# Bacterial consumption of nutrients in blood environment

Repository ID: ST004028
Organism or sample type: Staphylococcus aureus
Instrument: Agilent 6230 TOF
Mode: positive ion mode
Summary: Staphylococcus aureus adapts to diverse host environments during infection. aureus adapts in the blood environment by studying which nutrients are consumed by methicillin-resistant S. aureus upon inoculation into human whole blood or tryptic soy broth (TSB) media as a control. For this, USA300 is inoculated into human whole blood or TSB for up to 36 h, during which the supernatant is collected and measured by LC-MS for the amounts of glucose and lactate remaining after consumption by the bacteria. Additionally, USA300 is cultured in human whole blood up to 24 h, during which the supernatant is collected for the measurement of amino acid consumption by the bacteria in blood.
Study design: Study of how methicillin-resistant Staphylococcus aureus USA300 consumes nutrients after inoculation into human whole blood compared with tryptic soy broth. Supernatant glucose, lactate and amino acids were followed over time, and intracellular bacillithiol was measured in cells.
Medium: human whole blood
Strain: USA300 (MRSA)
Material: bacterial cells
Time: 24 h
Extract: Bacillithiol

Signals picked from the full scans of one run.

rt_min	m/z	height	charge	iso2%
3.94	57.070	1.6e4	-	-
3.94	413.314	1.5e4	-	-
3.94	881.357	1.4e4	-	-
3.94	466.334	8.0e3	-	-
3.96	188.203	5.5e4	1	-
3.96	406.338	1.9e4	-	-
3.96	881.279	1.5e4	-	-
3.96	401.342	1.3e4	-	-
3.96	459.327	7.9e3	-	-
3.97	111.064	2.4e4	-	-
3.97	295.291	1.9e4	-	-
3.97	168.122	1.8e4	-	-
3.97	614.489	1.6e4	-	-
3.97	697.104	1.3e4	-	-
3.97	422.304	1.1e4	-	-
3.97	165.111	1.1e4	-	-
3.99	355.285	2.9e4	-	-
3.99	350.330	2.6e4	-	-
3.99	305.168	2.0e4	-	-
3.99	825.570	1.5e4	1	-
3.99	413.311	1.4e4	-	-
3.99	749.297	1.2e4	-	-
3.99	964.468	1.1e4	-	-
3.99	300.284	1.0e4	-	-
3.99	575.486	9.9e3	-	-
3.99	264.190	8.8e3	-	-
3.99	240.230	8.4e3	-	-
4.01	400.343	4.6e4	-	-
4.01	241.225	1.7e4	-	-
4.01	263.150	1.7e4	-	-
4.01	92.071	1.4e4	-	-
4.01	408.346	1.2e4	-	-
4.01	468.392	1.1e4	-	-
4.01	452.391	1.0e4	-	-
4.01	1128.494	9.4e3	-	-
4.01	921.447	9.2e3	-	-
4.01	539.366	9.1e3	-	-
4.02	350.062	1.8e4	-	-
4.02	385.300	1.8e4	-	-
4.02	370.345	1.2e4	-	-
4.02	441.249	8.6e3	-	-
4.04	438.382	3.0e4	-	-
4.04	588.247	2.7e4	1	-
4.04	263.147	1.7e4	-	-
4.04	164.040	1.6e4	-	-
4.04	754.182	1.0e4	-	-
4.04	310.207	1.0e4	-	-
4.04	483.407	9.6e3	-	-
4.06	422.227	2.8e4	-	-
4.06	789.278	2.0e4	1	-
4.06	789.367	1.1e4	-	-
4.06	125.072	1.0e4	-	-
4.06	466.331	8.5e3	-	-
4.06	732.200	7.9e3	-	-
4.07	215.129	1.5e4	-	-
4.09	186.060	2.0e4	-	-
4.09	556.442	9.0e3	-	-
4.09	1187.689	8.7e3	1	-
4.11	239.228	5.0e4	-	-
4.11	185.160	1.8e4	-	-
4.11	491.000	8.5e3	-	-
4.12	553.155	8.4e3	-	-
4.14	527.161	1.7e4	-	-
4.14	308.106	9.9e3	-	-
4.14	481.276	9.1e3	-	-
4.16	283.055	1.5e4	-	-
4.16	128.073	1.1e4	-	-
4.17	90.090	1.7e4	-	-
4.19	295.210	9.3e3	-	-
4.19	141.089	9.0e3	-	-
4.19	356.290	8.5e3	-	-
4.19	210.122	8.4e3	-	-
4.21	183.164	5.0e4	-	-
4.21	371.041	3.9e4	-	-
4.21	474.111	1.0e4	-	-
4.22	296.144	1.0e4	-	-
4.24	600.475	8.7e3	-	-
4.26	269.110	1.6e4	-	-
4.26	380.341	1.6e4	-	-
4.26	369.260	1.3e4	-	-
4.26	464.351	1.1e4	-	-
4.27	620.407	1.6e4	1	-
4.27	712.393	1.0e4	-	-
4.27	1041.445	9.1e3	-	-
4.27	293.177	8.5e3	-	-
4.27	542.230	8.3e3	-	-
4.29	766.571	3.8e4	-	-
4.29	151.092	2.9e4	-	-
4.29	150.042	1.7e4	-	-
4.29	828.549	1.5e4	1	-
4.31	149.051	2.4e4	-	-
4.31	846.543	9.4e3	-	-
4.31	452.387	8.7e3	-	-
4.32	470.370	9.3e3	-	-
4.32	902.528	8.2e3	-	-
4.34	393.251	1.1e4	-	-
4.34	527.435	1.0e4	-	-
4.36	820.531	4.2e4	1	-
4.36	830.568	1.6e4	1	-
4.36	477.333	1.1e4	-	-
